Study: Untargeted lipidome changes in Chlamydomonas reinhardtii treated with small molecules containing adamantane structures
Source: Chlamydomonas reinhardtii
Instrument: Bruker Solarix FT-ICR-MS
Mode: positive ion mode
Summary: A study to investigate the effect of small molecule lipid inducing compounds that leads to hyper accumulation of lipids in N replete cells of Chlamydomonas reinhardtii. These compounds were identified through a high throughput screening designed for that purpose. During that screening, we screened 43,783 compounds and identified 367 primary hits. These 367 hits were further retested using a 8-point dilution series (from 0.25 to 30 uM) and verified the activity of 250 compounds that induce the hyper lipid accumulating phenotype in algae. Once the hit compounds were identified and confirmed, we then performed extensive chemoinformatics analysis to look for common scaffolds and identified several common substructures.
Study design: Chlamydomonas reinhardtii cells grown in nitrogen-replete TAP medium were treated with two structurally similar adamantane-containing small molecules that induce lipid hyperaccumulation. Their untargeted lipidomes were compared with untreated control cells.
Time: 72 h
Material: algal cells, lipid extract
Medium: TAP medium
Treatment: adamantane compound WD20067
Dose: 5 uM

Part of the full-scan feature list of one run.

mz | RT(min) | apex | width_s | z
1923.764 | 12.47 | 2.9e6 | 11 | -
1944.628 | 12.47 | 2.9e6 | 21 | -
648.899 | 12.47 | 2.3e6 | 11 | -
648.820 | 12.50 | 2.3e6 | 7 | -
1936.202 | 12.55 | 5.8e6 | 7 | -
1923.776 | 12.57 | 2.9e6 | 7 | -
1923.740 | 12.58 | 3.0e6 | 7 | -
1936.240 | 12.61 | 5.8e6 | 7 | -
1940.430 | 12.63 | 4.6e6 | 7 | -
648.817 | 12.68 | 2.4e6 | 4 | -
1936.259 | 12.73 | 5.9e6 | 4 | -
1932.087 | 12.75 | 5.2e6 | 4 | -
647.928 | 12.77 | 1.8e6 | 4 | -
1927.927 | 12.80 | 4.2e6 | 8 | -
1927.902 | 12.86 | 4.3e6 | 19 | -
1927.872 | 12.89 | 4.4e6 | 6 | -
1923.736 | 12.89 | 3.0e6 | 6 | -
1944.599 | 12.93 | 2.8e6 | 6 | -
1932.058 | 13.00 | 5.3e6 | 20 | -
1923.768 | 13.07 | 3.0e6 | 20 | -
1944.641 | 13.22 | 2.9e6 | 9 | -
648.030 | 13.22 | 2.0e6 | 5 | -
648.911 | 13.25 | 2.3e6 | 11 | -
1932.076 | 13.29 | 5.3e6 | 15 | -
1927.922 | 13.29 | 4.3e6 | 15 | -
1940.450 | 13.35 | 4.7e6 | 6 | -
648.900 | 13.38 | 1.9e6 | 6 | -
1940.421 | 13.39 | 4.6e6 | 7 | -
1936.235 | 13.41 | 5.9e6 | 6 | -
1936.207 | 13.42 | 6.1e6 | 11 | -
648.511 | 13.45 | 2.0e6 | 8 | -
648.981 | 13.45 | 1.8e6 | 5 | -
1923.763 | 13.48 | 2.8e6 | 7 | -
648.386 | 13.49 | 2.2e6 | 2 | -
1944.575 | 13.53 | 2.9e6 | 4 | -
648.352 | 13.53 | 2.0e6 | 4 | -
648.236 | 13.78 | 2.5e6 | 7 | -
648.709 | 13.78 | 2.2e6 | 7 | -
648.259 | 13.81 | 2.3e6 | 3 | -
1927.870 | 13.87 | 4.5e6 | 25 | -
648.228 | 13.96 | 2.7e6 | 3 | -
647.757 | 13.96 | 2.1e6 | 4 | -
1923.736 | 14.00 | 3.0e6 | 31 | -
1944.603 | 14.02 | 3.0e6 | 29 | -
1944.649 | 14.03 | 2.9e6 | 7 | -
1940.431 | 14.04 | 4.7e6 | 17 | -
1927.912 | 14.06 | 4.4e6 | 17 | -
1936.240 | 14.07 | 5.9e6 | 17 | -
1923.782 | 14.07 | 2.8e6 | 7 | -
648.231 | 14.07 | 2.1e6 | 4 | -
647.797 | 14.16 | 1.9e6 | 8 | -
648.608 | 14.19 | 2.2e6 | 5 | -
1923.771 | 14.22 | 2.8e6 | 7 | -
647.733 | 14.22 | 1.8e6 | 3 | -
648.224 | 14.30 | 2.5e6 | 9 | -
1923.802 | 14.39 | 3.0e6 | 9 | -
648.379 | 14.43 | 2.6e6 | 5 | -
647.914 | 14.44 | 2.3e6 | 3 | 2
648.446 | 14.52 | 2.6e6 | 8 | -
648.917 | 14.52 | 2.0e6 | 8 | -
648.939 | 14.53 | 2.2e6 | 5 | -
1936.269 | 14.54 | 5.9e6 | 20 | -
1944.670 | 14.63 | 3.0e6 | 20 | -
648.030 | 14.63 | 1.8e6 | 5 | -
648.460 | 14.65 | 1.9e6 | 10 | 2
648.376 | 14.74 | 2.4e6 | 5 | -
1932.114 | 14.78 | 5.2e6 | 7 | -
1927.958 | 14.78 | 4.3e6 | 7 | -
648.449 | 14.79 | 2.5e6 | 5 | -
1923.822 | 14.82 | 2.9e6 | 7 | -
1944.726 | 14.89 | 3.0e6 | 7 | -
1936.318 | 14.93 | 5.9e6 | 9 | -
1923.852 | 14.93 | 2.9e6 | 9 | -
1927.988 | 14.96 | 4.4e6 | 9 | -
648.426 | 14.96 | 2.5e6 | 6 | -
1940.462 | 15.08 | 4.7e6 | 12 | -
648.812 | 15.09 | 1.9e6 | 3 | -
647.916 | 15.11 | 1.9e6 | 3 | -
648.857 | 15.11 | 1.8e6 | 5 | -
1944.678 | 15.13 | 2.8e6 | 10 | -
648.443 | 15.14 | 2.2e6 | 14 | -
1923.809 | 15.19 | 2.9e6 | 9 | -
1932.065 | 15.22 | 5.4e6 | 21 | -
1927.915 | 15.22 | 4.4e6 | 16 | -
1936.206 | 15.31 | 6.0e6 | 7 | -
1932.033 | 15.31 | 5.4e6 | 7 | -
1940.398 | 15.34 | 4.8e6 | 7 | -
649.029 | 15.37 | 2.4e6 | 5 | -
648.557 | 15.40 | 2.5e6 | 5 | -
1944.642 | 15.43 | 3.0e6 | 21 | -
648.722 | 15.49 | 2.2e6 | 5 | -
1936.259 | 15.53 | 6.0e6 | 10 | -
1927.930 | 15.59 | 4.2e6 | 10 | -
1923.792 | 15.59 | 3.0e6 | 10 | -
647.871 | 15.66 | 2.3e6 | 3 | -
1923.826 | 15.76 | 2.9e6 | 20 | -
647.881 | 15.77 | 2.5e6 | 7 | -
1932.111 | 15.81 | 5.4e6 | 28 | -
647.906 | 15.81 | 2.5e6 | 3 | -
648.377 | 15.81 | 1.9e6 | 3 | -
1940.491 | 15.86 | 4.6e6 | 19 | -
767.451 | 15.86 | 1.8e6 | 5 | -
647.388 | 15.88 | 2.1e6 | 3 | -
648.326 | 15.88 | 2.1e6 | 7 | -
1927.964 | 15.96 | 4.2e6 | 20 | -
647.857 | 16.07 | 2.6e6 | 4 | -
647.389 | 16.07 | 2.2e6 | 4 | -
648.320 | 16.07 | 2.1e6 | 19 | -
1923.868 | 16.12 | 2.9e6 | 22 | -
647.798 | 16.22 | 2.6e6 | 9 | -
647.331 | 16.22 | 2.1e6 | 7 | -
1936.340 | 16.26 | 5.7e6 | 22 | -
1940.537 | 16.27 | 4.6e6 | 17 | -
1928.007 | 16.28 | 4.4e6 | 22 | -
1936.302 | 16.34 | 5.9e6 | 11 | -
1927.970 | 16.34 | 4.3e6 | 12 | -
1932.165 | 16.35 | 5.3e6 | 22 | -
593.263 | 16.42 | 4.6e6 | 17 | 1
593.224 | 16.43 | 5.4e6 | 19 | 1
593.197 | 16.43 | 5.1e6 | 16 | 1
296.619 | 16.43 | 3.1e6 | 16 | 2
1185.487 | 16.43 | 2.8e6 | 13 | 1
1185.228 | 16.43 | 2.4e6 | 12 | 1
593.245 | 16.44 | 6.5e6 | 18 | 1
1185.428 | 16.44 | 5.3e6 | 12 | 1
1923.829 | 16.44 | 2.9e6 | 11 | -
648.016 | 16.48 | 2.0e6 | 7 | -
1936.335 | 16.52 | 6.0e6 | 23 | -
1928.004 | 16.53 | 4.3e6 | 22 | -
1923.825 | 16.59 | 3.0e6 | 7 | -
1932.160 | 16.77 | 5.4e6 | 22 | -
648.290 | 16.77 | 2.5e6 | 7 | -
648.308 | 16.78 | 2.8e6 | 5 | 2
648.777 | 16.78 | 2.3e6 | 7 | -
647.840 | 16.78 | 2.2e6 | 5 | 2
647.899 | 16.80 | 1.9e6 | 3 | -
1923.865 | 16.87 | 2.9e6 | 23 | -
1944.716 | 16.92 | 2.9e6 | 27 | -
648.280 | 16.95 | 1.8e6 | 3 | -
1932.139 | 17.03 | 5.3e6 | 27 | -
648.310 | 17.06 | 2.1e6 | 5 | -
1940.505 | 17.09 | 4.7e6 | 27 | -
648.330 | 17.10 | 2.2e6 | 7 | -
1923.843 | 17.16 | 3.0e6 | 27 | -
647.807 | 17.16 | 2.1e6 | 4 | 2
1936.309 | 17.23 | 5.8e6 | 10 | -
647.827 | 17.28 | 2.0e6 | 5 | -
1923.799 | 17.36 | 2.9e6 | 4 | -
1923.832 | 17.40 | 2.9e6 | 7 | -
1936.299 | 17.44 | 6.0e6 | 5 | -
1923.853 | 17.45 | 2.9e6 | 6 | -
637.269 | 17.58 | 2.0e6 | 17 | -
648.290 | 17.61 | 2.1e6 | 7 | -
1932.048 | 17.63 | 5.4e6 | 16 | -
1923.754 | 17.63 | 3.0e6 | 16 | -
648.380 | 17.63 | 2.3e6 | 3 | -
1944.648 | 17.76 | 2.9e6 | 21 | -
648.857 | 17.87 | 2.1e6 | 7 | 2
1932.084 | 17.92 | 5.4e6 | 13 | -
567.377 | 17.95 | 1.9e6 | 19 | -
567.392 | 17.97 | 1.8e6 | 20 | 1
648.839 | 17.99 | 2.2e6 | 4 | -
1940.449 | 18.01 | 4.7e6 | 13 | -
1927.932 | 18.01 | 4.2e6 | 12 | -
649.409 | 18.04 | 1.8e6 | 6 | -
1936.259 | 18.05 | 5.9e6 | 11 | -
1927.907 | 18.07 | 4.3e6 | 9 | -
602.375 | 18.08 | 3.3e6 | 27 | 1
601.411 | 18.09 | 6.4e6 | 27 | 1
601.344 | 18.09 | 6.3e6 | 27 | 1
300.693 | 18.09 | 3.9e6 | 25 | 2
1923.770 | 18.10 | 3.0e6 | 9 | -
601.393 | 18.11 | 8.3e6 | 28 | 1
583.368 | 18.11 | 1.9e6 | 17 | -
1932.068 | 18.12 | 5.2e6 | 4 | -
649.406 | 18.20 | 2.1e6 | 5 | -
648.997 | 18.22 | 2.0e6 | 9 | -
650.423 | 18.23 | 1.9e6 | 5 | -
648.960 | 18.25 | 2.6e6 | 5 | -
648.457 | 18.30 | 2.1e6 | 5 | -
648.951 | 18.45 | 2.1e6 | 7 | -
648.483 | 18.45 | 1.9e6 | 9 | 2
1940.414 | 18.46 | 4.7e6 | 28 | -
649.194 | 18.57 | 1.9e6 | 7 | -
1936.222 | 18.59 | 6.0e6 | 53 | -
648.796 | 18.62 | 2.9e6 | 4 | -
648.327 | 18.62 | 2.2e6 | 3 | -
649.266 | 18.62 | 2.2e6 | 6 | -
648.779 | 18.63 | 2.6e6 | 3 | -
649.250 | 18.63 | 2.3e6 | 5 | -
648.309 | 18.63 | 2.2e6 | 3 | -
1944.616 | 18.67 | 3.0e6 | 53 | -
648.737 | 18.78 | 2.3e6 | 7 | -
649.205 | 18.78 | 1.9e6 | 9 | -
648.837 | 18.90 | 2.2e6 | 3 | -
649.309 | 18.90 | 1.8e6 | 2 | -
1940.392 | 18.93 | 4.9e6 | 19 | -
648.347 | 18.96 | 1.8e6 | 5 | -
1936.185 | 18.97 | 6.0e6 | 7 | -
1932.013 | 18.97 | 5.5e6 | 7 | -
